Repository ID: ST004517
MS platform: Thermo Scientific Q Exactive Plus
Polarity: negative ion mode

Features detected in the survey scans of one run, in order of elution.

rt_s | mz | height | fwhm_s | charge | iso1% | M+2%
288 | 249.088 | 1.0e5 | 3 | 1 | 13 | -
288 | 474.221 | 9.6e4 | 3 | 1 | 21 | -
288 | 391.209 | 8.5e4 | 10 | - | - | -
289 | 229.156 | 7.4e5 | 3 | 1 | 10 | -
289 | 283.130 | 1.7e5 | 3 | 1 | 12 | -
290 | 616.277 | 8.1e4 | 3 | 1 | 29 | -
291 | 567.278 | 1.3e5 | 23 | - | - | -
291 | 671.271 | 9.7e4 | 3 | 2 | 61 | -
291 | 336.113 | 8.0e4 | 3 | 1 | 17 | -
292 | 360.142 | 1.4e5 | 7 | 1 | 13 | -
293 | 189.077 | 8.2e5 | 3 | 1 | 8 | -
293 | 232.119 | 1.3e5 | 4 | 1 | 12 | -
293 | 188.036 | 7.3e5 | 3 | 1 | 12 | -
293 | 227.104 | 5.0e5 | 9 | 1 | 10 | -
293 | 144.046 | 1.9e5 | 3 | - | - | -
295 | 137.061 | 9.5e5 | 3 | 1 | 8 | -
295 | 227.056 | 2.7e5 | 4 | 1 | 12 | -
295 | 209.093 | 9.8e4 | 3 | 1 | 12 | -
295 | 344.147 | 7.4e4 | 3 | 1 | 13 | -
296 | 109.030 | 1.8e5 | 6 | 1 | 7 | -
296 | 437.105 | 2.0e5 | 4 | 1 | 15 | -
296 | 374.110 | 1.7e5 | 4 | 1 | 17 | -
297 | 286.178 | 5.7e5 | 7 | 1 | 12 | -
298 | 374.157 | 2.8e5 | 3 | 1 | 14 | -
299 | 197.043 | 1.0e5 | 6 | 1 | 8 | -
300 | 382.115 | 1.3e5 | 4 | 1 | 19 | -
300 | 399.105 | 1.0e5 | 5 | 1 | 19 | -
300 | 112.986 | 5.8e5 | 25 | - | - | -
301 | 225.077 | 1.1e5 | 3 | 1 | 10 | -
301 | 266.104 | 9.5e4 | 4 | - | - | -
302 | 261.008 | 4.2e5 | 3 | 1 | 10 | 4
302 | 293.151 | 1.1e5 | 3 | 1 | 17 | -
302 | 425.193 | 1.1e5 | 9 | 1 | 23 | -
303 | 89.025 | 7.2e5 | 6 | - | - | -
303 | 216.124 | 2.0e5 | 3 | 1 | 11 | -
304 | 145.051 | 2.8e5 | 10 | - | - | -
304 | 405.225 | 2.3e5 | 20 | 1 | 21 | 4
305 | 339.204 | 7.9e4 | 5 | 1 | 19 | -
305 | 239.104 | 1.7e5 | 4 | 1 | 12 | -
306 | 145.051 | 4.2e5 | 3 | 1 | 7 | -
306 | 138.056 | 1.7e5 | 4 | 1 | 8 | -
306 | 242.013 | 1.4e5 | 3 | 1 | 10 | -
306 | 403.173 | 1.1e5 | 8 | 1 | 22 | -
306 | 342.167 | 1.2e5 | 7 | 1 | 16 | -
307 | 524.183 | 4.7e5 | 4 | 1 | 23 | -
307 | 347.092 | 8.1e4 | 3 | 1 | 17 | -
307 | 93.035 | 3.7e5 | 4 | 1 | 5 | -
307 | 474.221 | 9.8e4 | 3 | 1 | 25 | 32
307 | 192.067 | 8.4e4 | 4 | - | - | -
308 | 263.141 | 1.7e5 | 5 | 1 | 13 | -
308 | 196.062 | 1.5e5 | 4 | 1 | 9 | -
308 | 282.099 | 9.8e4 | 3 | 1 | 14 | -
309 | 284.126 | 3.5e5 | 4 | 1 | 11 | -
310 | 245.013 | 3.4e5 | 3 | 1 | 11 | 5
310 | 293.115 | 2.1e5 | 3 | 1 | 14 | -
310 | 109.030 | 7.7e4 | 4 | - | - | -
310 | 241.109 | 1.3e5 | 3 | 1 | 13 | -
312 | 252.088 | 1.5e5 | 3 | 1 | 13 | -
312 | 325.188 | 8.0e4 | 5 | 1 | 17 | -
312 | 356.147 | 8.2e4 | 4 | - | - | -
313 | 303.018 | 9.5e4 | 3 | 1 | 16 | -
314 | 258.045 | 1.5e5 | 3 | 1 | 10 | -
314 | 733.390 | 1.2e5 | 11 | 1 | 40 | 10
314 | 610.248 | 8.7e4 | 6 | 1 | 31 | -
314 | 309.120 | 2.4e5 | 3 | 1 | 13 | -
314 | 339.166 | 1.2e5 | 23 | 1 | 19 | -
315 | 246.135 | 8.7e4 | 3 | 1 | 12 | -
316 | 161.082 | 7.9e5 | 4 | 1 | 8 | -
316 | 245.093 | 7.6e4 | 5 | - | - | -
317 | 429.199 | 1.3e5 | 14 | 1 | 18 | -
317 | 259.073 | 8.9e4 | 3 | 1 | 15 | -
318 | 243.172 | 4.9e5 | 3 | 1 | 13 | -
318 | 343.199 | 1.3e5 | 3 | 1 | 14 | -
320 | 269.042 | 8.4e5 | 4 | 1 | 11 | 2
320 | 162.056 | 1.6e5 | 3 | - | - | -
320 | 266.017 | 8.7e4 | 3 | - | - | -
321 | 267.099 | 2.3e5 | 3 | 1 | 13 | -
321 | 258.992 | 2.3e5 | 3 | 1 | 10 | -
321 | 112.986 | 6.4e5 | 22 | - | - | -
321 | 260.104 | 2.6e5 | 3 | 1 | 12 | -
324 | 239.998 | 2.4e5 | 3 | 1 | 10 | -
324 | 188.093 | 2.1e5 | 3 | 1 | 8 | -
325 | 165.020 | 6.4e5 | 11 | - | - | -
325 | 293.151 | 3.5e5 | 3 | 1 | 15 | -
325 | 190.051 | 1.5e5 | 4 | 1 | 10 | -
325 | 374.157 | 7.9e4 | 3 | - | - | -
326 | 215.083 | 2.9e5 | 4 | 1 | 14 | -
326 | 327.120 | 1.8e5 | 3 | 1 | 16 | -
326 | 396.076 | 7.6e4 | 3 | 1 | 19 | -
326 | 137.061 | 1.8e5 | 4 | 1 | 8 | -
326 | 227.057 | 1.7e5 | 3 | 1 | 11 | -
326 | 363.109 | 1.5e5 | 3 | 1 | 19 | -
326 | 311.114 | 1.3e5 | 4 | 1 | 19 | -
326 | 249.038 | 1.1e5 | 4 | 1 | 13 | -
326 | 328.152 | 1.0e5 | 3 | - | - | -
327 | 244.047 | 1.1e5 | 3 | - | - | -
327 | 135.045 | 1.0e5 | 5 | - | - | -
327 | 165.019 | 8.0e5 | 2 | - | - | -
327 | 201.077 | 1.3e5 | 4 | 1 | 9 | -
327 | 220.062 | 1.3e5 | 4 | 1 | 12 | -
328 | 273.008 | 2.8e5 | 3 | 1 | 11 | -
328 | 811.480 | 1.0e5 | 5 | 1 | 43 | -
328 | 473.212 | 8.5e4 | 9 | 1 | 21 | -
329 | 245.013 | 9.1e5 | 3 | 1 | 10 | 3
329 | 89.025 | 8.0e5 | 33 | - | - | -
329 | 468.220 | 6.1e5 | 8 | 1 | 20 | 5
329 | 230.104 | 1.0e5 | 4 | 1 | 11 | -
329 | 112.986 | 6.7e5 | 7 | - | - | -
329 | 241.120 | 1.0e5 | 4 | 1 | 20 | -
330 | 151.040 | 2.2e5 | 4 | 1 | 9 | -
330 | 197.043 | 1.1e5 | 5 | - | - | -
331 | 181.015 | 8.0e4 | 4 | - | - | -
331 | 131.071 | 2.9e5 | 6 | 1 | 7 | -
331 | 347.092 | 1.6e5 | 3 | 1 | 13 | -
332 | 298.141 | 1.5e5 | 3 | 1 | 16 | -
333 | 224.057 | 2.0e5 | 4 | - | - | -
333 | 343.199 | 7.7e4 | 6 | 1 | 17 | -
333 | 259.073 | 1.9e5 | 3 | 1 | 13 | -
333 | 263.141 | 1.5e5 | 3 | 1 | 14 | -
333 | 315.055 | 8.3e4 | 3 | 1 | 16 | -
333 | 524.273 | 8.0e4 | 8 | 1 | 29 | -
334 | 670.379 | 9.6e4 | 4 | 1 | 39 | -
335 | 159.066 | 7.1e5 | 4 | 1 | 7 | -
335 | 228.088 | 7.5e4 | 4 | - | - | -
336 | 331.131 | 4.2e5 | 4 | 1 | 15 | -
336 | 413.205 | 2.7e5 | 9 | 1 | 19 | -
337 | 267.129 | 2.2e5 | 4 | - | - | -
337 | 316.188 | 1.4e5 | 3 | 1 | 12 | -
337 | 382.115 | 1.2e5 | 4 | 1 | 20 | -
337 | 261.125 | 8.3e5 | 29 | 1 | 15 | 1
339 | 203.093 | 1.7e5 | 3 | 1 | 11 | -
339 | 263.104 | 6.7e5 | 4 | 1 | 13 | -
339 | 326.100 | 9.0e4 | 4 | - | - | -
340 | 304.104 | 1.9e5 | 4 | - | - | -
340 | 211.025 | 7.6e4 | 3 | - | - | -
341 | 305.070 | 5.1e5 | 3 | 1 | 14 | 5
341 | 233.007 | 1.9e5 | 4 | 1 | 9 | -
341 | 249.997 | 1.3e5 | 3 | 1 | 8 | -
341 | 383.193 | 1.2e5 | 20 | - | - | -
341 | 239.068 | 7.5e4 | 3 | - | - | -
341 | 429.200 | 1.5e5 | 8 | 1 | 17 | -
342 | 391.138 | 2.0e5 | 3 | 1 | 15 | -
342 | 229.099 | 3.4e5 | 3 | 1 | 13 | -
343 | 161.082 | 2.5e5 | 4 | 1 | 7 | -
343 | 353.146 | 1.2e5 | 3 | 1 | 17 | -
343 | 243.172 | 8.3e5 | 4 | 1 | 13 | -
343 | 173.093 | 3.7e5 | 3 | 1 | 8 | -
343 | 300.193 | 1.6e5 | 4 | 1 | 15 | -
343 | 236.089 | 7.8e4 | 4 | - | - | -
344 | 130.088 | 9.2e5 | 4 | 1 | 5 | -
344 | 179.035 | 8.2e5 | 3 | 1 | 11 | -
344 | 440.183 | 1.3e5 | 3 | 1 | 24 | -
345 | 275.144 | 1.0e5 | 3 | 1 | 15 | -
345 | 265.120 | 9.3e4 | 5 | 1 | 13 | -
346 | 250.109 | 7.4e4 | 3 | 1 | 15 | -
347 | 259.119 | 9.6e4 | 4 | 1 | 14 | -
347 | 382.115 | 7.7e4 | 3 | 1 | 23 | -
348 | 367.104 | 1.1e5 | 3 | 1 | 18 | -
349 | 344.183 | 7.6e4 | 4 | 1 | 17 | -
349 | 416.120 | 4.2e5 | 3 | 1 | 18 | 3
349 | 479.116 | 3.7e5 | 3 | 1 | 19 | 5
349 | 462.126 | 2.6e5 | 3 | 1 | 20 | -
349 | 264.092 | 8.4e4 | 3 | 1 | 13 | -
350 | 279.109 | 2.1e5 | 3 | 1 | 11 | 11
350 | 330.147 | 2.1e5 | 3 | 1 | 23 | -
350 | 363.120 | 1.9e5 | 3 | 1 | 16 | -
350 | 311.125 | 9.2e4 | 3 | 1 | 13 | -
351 | 89.025 | 6.9e5 | 4 | - | - | -
351 | 112.986 | 6.9e5 | 25 | - | - | -
351 | 210.078 | 1.9e5 | 4 | 1 | 10 | -
351 | 153.020 | 9.3e4 | 4 | 1 | 8 | -
352 | 475.240 | 8.9e4 | 8 | 1 | 22 | 11
353 | 350.129 | 9.8e4 | 3 | 1 | 15 | -
353 | 93.035 | 1.4e5 | 4 | 1 | 6 | -
354 | 209.046 | 2.5e5 | 4 | 1 | 11 | -
354 | 326.209 | 1.0e5 | 4 | 1 | 15 | -
354 | 172.098 | 9.3e4 | 5 | - | - | -
355 | 187.007 | 2.1e5 | 27 | - | - | -
355 | 421.137 | 5.8e5 | 3 | 1 | 19 | 4
355 | 438.127 | 2.0e5 | 3 | 1 | 20 | -
355 | 376.152 | 1.3e5 | 4 | 1 | 15 | -
355 | 375.132 | 1.2e5 | 3 | 1 | 15 | -
355 | 223.073 | 8.5e4 | 3 | - | - | -
355 | 255.089 | 7.9e4 | 3 | 1 | 15 | -
356 | 204.070 | 9.1e4 | 3 | - | - | -
357 | 332.093 | 8.9e4 | 2 | 1 | 13 | -
357 | 239.060 | 7.8e4 | 3 | - | - | -
358 | 302.152 | 1.1e5 | 3 | 1 | 15 | -
358 | 301.177 | 2.0e5 | 3 | 1 | 14 | -
359 | 273.125 | 2.1e5 | 4 | 1 | 17 | -
359 | 323.126 | 1.9e5 | 4 | 1 | 16 | -
359 | 112.986 | 6.3e5 | 5 | - | - | -
359 | 242.013 | 4.8e5 | 3 | 1 | 9 | 5
359 | 431.193 | 1.5e5 | 3 | 1 | 25 | -
359 | 293.126 | 9.4e4 | 3 | - | - | -
360 | 348.167 | 3.8e5 | 3 | 1 | 15 | 8
360 | 220.062 | 1.7e5 | 4 | 1 | 12 | -
360 | 855.923 | 2.4e5 | 3 | 2 | 91 | -
360 | 215.093 | 2.3e5 | 4 | 1 | 10 | -
360 | 331.177 | 1.4e5 | 3 | 1 | 14 | -
